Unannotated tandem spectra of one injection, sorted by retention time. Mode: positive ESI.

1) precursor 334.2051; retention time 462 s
strong (>30%): 311.189
medium (5-30%): 293.179 329.200

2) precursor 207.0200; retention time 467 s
strong (>30%): 115.964 133.975
medium (5-30%): 116.972 165.113 165.991 184.002

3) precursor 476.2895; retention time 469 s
strong (>30%): 313.214 476.290
medium (5-30%): 122.034
weak (<5%): 71.086 165.949

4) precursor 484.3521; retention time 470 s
strong (>30%): 321.277 484.353

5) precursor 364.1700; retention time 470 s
strong (>30%): 132.996 142.980 171.012 176.986 187.007 191.001 205.018 225.022 227.037 231.032

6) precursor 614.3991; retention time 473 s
strong (>30%): 334.159
medium (5-30%): 55.935 72.937 90.948 275.073 277.089 278.096 295.100 332.143 335.165

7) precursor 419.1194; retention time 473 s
strong (>30%): 419.121
medium (5-30%): 56.965 158.906 176.916 193.920 194.927 302.948 317.180 333.175 335.191

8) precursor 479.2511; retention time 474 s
strong (>30%): 62.982 124.938 156.964 447.225 479.251
medium (5-30%): 315.229 316.235
weak (<5%): 196.995 470.354

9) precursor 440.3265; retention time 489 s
strong (>30%): 440.327
medium (5-30%): 91.931 158.034 161.799 219.939 305.282
weak (<5%): 54.900 103.941

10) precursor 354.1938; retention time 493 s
strong (>30%): 116.972 116.984 145.016 158.995 173.011 174.990 177.006 189.006 331.177
medium (5-30%): 131.000

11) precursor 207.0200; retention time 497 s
strong (>30%): 115.964 133.975
medium (5-30%): 165.991 184.002
weak (<5%): 116.972 156.991 165.114

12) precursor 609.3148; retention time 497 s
strong (>30%): 269.016 447.223
medium (5-30%): 59.050 86.111 171.960 228.957 240.857 374.142 609.311

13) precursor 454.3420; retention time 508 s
strong (>30%): 454.342
medium (5-30%): 172.050 305.281
weak (<5%): 164.056 213.089 224.062

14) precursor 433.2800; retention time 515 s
strong (>30%): 216.140 231.149 433.285
medium (5-30%): 188.108 203.119 214.123 258.185 375.207 377.221
weak (<5%): 416.260

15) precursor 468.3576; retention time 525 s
strong (>30%): 468.358
medium (5-30%): 186.066 305.281
weak (<5%): 50.060 51.953 65.060 250.238

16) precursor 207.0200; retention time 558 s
strong (>30%): 115.964 133.975
medium (5-30%): 116.972 165.114 165.991 184.002

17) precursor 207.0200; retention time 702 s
strong (>30%): 115.964 133.975
medium (5-30%): 116.972 165.113 184.002

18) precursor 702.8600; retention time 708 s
strong (>30%): 90.977 158.964 184.074 226.952
medium (5-30%): 59.050 362.929
weak (<5%): 86.097 117.091

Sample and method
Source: Mus musculus
Acquired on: Q Exactive
Sample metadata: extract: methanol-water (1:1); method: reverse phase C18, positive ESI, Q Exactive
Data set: ABX 3D Mouse Plates 1-16
MassIVE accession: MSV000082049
